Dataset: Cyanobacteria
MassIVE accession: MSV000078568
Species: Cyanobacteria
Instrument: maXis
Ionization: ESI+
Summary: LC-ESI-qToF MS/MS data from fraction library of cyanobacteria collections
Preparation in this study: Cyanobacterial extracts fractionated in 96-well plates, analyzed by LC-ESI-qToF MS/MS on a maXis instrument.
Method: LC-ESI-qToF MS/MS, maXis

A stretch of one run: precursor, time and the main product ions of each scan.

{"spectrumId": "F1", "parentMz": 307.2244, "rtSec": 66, "peakList": [[95.0855, 7], [97.0656, 6], [101.0022, 8], [105.0288, 7], [123.1196, 6], [131.0889, 7], [146.0078, 7], [191.1451, 8], [194.9919, 5], [196.9701, 7], [207.9945, 9], [228.9580, 6], [230.9211, 6], [230.9621, 11], [231.1375, 6], [239.1487, 6], [248.9235, 6], [254.9001, 7], [263.9042, 6], [266.7214, 6], [305.2467, 9], [307.2234, 100]]}

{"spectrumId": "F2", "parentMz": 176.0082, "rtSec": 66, "peakList": [[97.9934, 23], [99.9914, 7], [100.0750, 6], [101.0025, 25], [106.9995, 69], [107.9944, 10], [115.9804, 6], [116.0046, 48], [117.0039, 15], [118.0005, 7], [125.0106, 13], [134.9775, 6], [137.0004, 61], [138.0284, 7], [138.9472, 6], [139.0015, 10], [139.9548, 6], [146.0062, 100], [156.9611, 22], [157.9635, 11], [159.9508, 7], [169.0168, 6]]}

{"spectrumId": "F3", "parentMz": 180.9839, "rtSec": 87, "peakList": [[57.0235, 7], [97.9697, 12], [98.9730, 8], [99.9953, 9], [101.0030, 100], [102.0029, 12], [102.9965, 15], [110.0062, 8], [112.9566, 7], [134.9775, 8], [139.9594, 7], [140.0078, 9], [140.0536, 9], [141.0399, 8], [141.9579, 9], [144.9843, 15], [146.0064, 8], [149.0645, 7], [149.9991, 8], [151.1078, 7], [159.0158, 8], [162.9724, 20]]}

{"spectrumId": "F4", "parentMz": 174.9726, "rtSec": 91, "peakList": [[97.9937, 43], [98.9866, 5], [101.0032, 5], [106.8582, 5], [106.9996, 87], [107.9980, 5], [116.0048, 100], [117.0035, 11], [125.0109, 20], [132.0431, 6], [137.0018, 31], [138.0001, 9], [138.9510, 6], [146.0058, 53], [147.0054, 12], [147.9997, 6], [156.1039, 7], [156.9606, 19], [158.0184, 6], [158.9592, 11], [173.0810, 6], [174.9727, 23]]}

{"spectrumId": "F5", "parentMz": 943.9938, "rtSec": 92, "peakList": [[269.1712, 4], [410.4374, 4], [825.7480, 3], [854.6711, 4], [858.9497, 4], [860.6714, 3], [884.5823, 3], [912.8694, 4], [928.5895, 3], [941.8582, 4], [943.9957, 100]]}

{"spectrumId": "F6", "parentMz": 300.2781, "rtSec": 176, "peakList": [[102.0578, 2], [117.0652, 2], [140.1423, 5], [163.9780, 3], [180.9841, 3], [185.1256, 3], [191.1009, 3], [209.1540, 6], [212.0932, 3], [218.9772, 2], [221.1118, 4], [224.0961, 3], [225.1095, 3], [236.1662, 2], [240.9842, 3], [243.0052, 3], [254.2172, 2], [257.2450, 3], [264.2314, 9], [276.0390, 3], [283.1336, 2], [300.2776, 100]]}

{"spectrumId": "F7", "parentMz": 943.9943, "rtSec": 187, "peakList": [[107.9679, 8], [132.9893, 11], [175.0678, 10], [193.1203, 10], [258.1164, 8], [319.1522, 9], [376.8871, 9], [476.9269, 8], [481.8818, 9], [486.2432, 9], [489.3014, 8], [505.2749, 8], [507.1789, 8], [554.2892, 16], [579.4597, 9], [584.5349, 11], [704.8861, 8], [715.6804, 10], [765.3773, 9], [860.7357, 10], [869.9160, 9], [943.9895, 100]]}

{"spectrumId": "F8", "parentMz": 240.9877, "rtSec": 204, "peakList": [[107.0846, 6], [139.0215, 5], [145.1088, 6], [162.9706, 17], [163.1130, 8], [164.1209, 7], [165.0145, 5], [180.9779, 9], [181.1222, 46], [182.1222, 5], [186.9826, 6], [194.1229, 5], [199.1127, 7], [202.0697, 6], [203.1033, 100], [209.1039, 5], [218.1034, 9], [221.0024, 5], [221.1119, 12], [230.1128, 5], [237.0781, 12], [239.0994, 6]]}

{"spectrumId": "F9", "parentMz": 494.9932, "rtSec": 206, "peakList": [[124.9928, 9], [130.0396, 24], [132.0383, 12], [166.0183, 29], [201.9943, 79], [203.0005, 12], [203.9924, 100], [204.9932, 12], [205.9907, 32], [262.0162, 21], [264.0145, 47], [266.0093, 26], [273.1502, 22], [313.1718, 23], [415.2174, 9], [420.0984, 9], [457.0251, 15], [459.0114, 14], [492.9974, 63], [493.1914, 10], [493.2468, 16], [494.9916, 59]]}

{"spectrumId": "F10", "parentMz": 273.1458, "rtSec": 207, "peakList": [[107.0826, 7], [109.0627, 6], [121.0941, 7], [152.0415, 6], [162.0393, 6], [165.0555, 8], [173.0381, 7], [183.0654, 8], [184.0469, 7], [187.1243, 8], [190.0985, 6], [193.1204, 8], [195.0925, 6], [200.9341, 7], [201.1570, 7], [215.9836, 9], [241.0949, 7], [247.0274, 7], [250.9940, 7], [258.1229, 6], [271.1890, 17], [273.1455, 100]]}

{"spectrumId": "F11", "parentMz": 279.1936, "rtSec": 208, "peakList": [[68.0164, 10], [101.0020, 7], [134.9567, 8], [144.9263, 8], [158.9782, 9], [161.0578, 7], [169.0996, 8], [187.0780, 7], [187.1188, 7], [195.0253, 7], [203.1037, 100], [204.0836, 7], [204.1075, 11], [213.9235, 7], [220.0508, 8], [221.1103, 14], [232.9293, 10], [236.9562, 7], [244.1436, 8], [255.0877, 8], [277.1399, 14], [279.1901, 8]]}

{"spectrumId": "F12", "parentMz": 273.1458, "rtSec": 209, "peakList": [[109.0295, 10], [109.0638, 9], [132.9917, 10], [140.0090, 10], [149.9871, 10], [154.9488, 9], [157.0419, 9], [180.9844, 13], [191.9275, 9], [195.1263, 12], [197.1519, 9], [212.1283, 10], [215.0329, 9], [226.1190, 10], [227.1608, 9], [229.1145, 11], [230.1885, 11], [255.1768, 13], [268.0950, 11], [271.1320, 11], [271.1895, 21], [273.1457, 100]]}
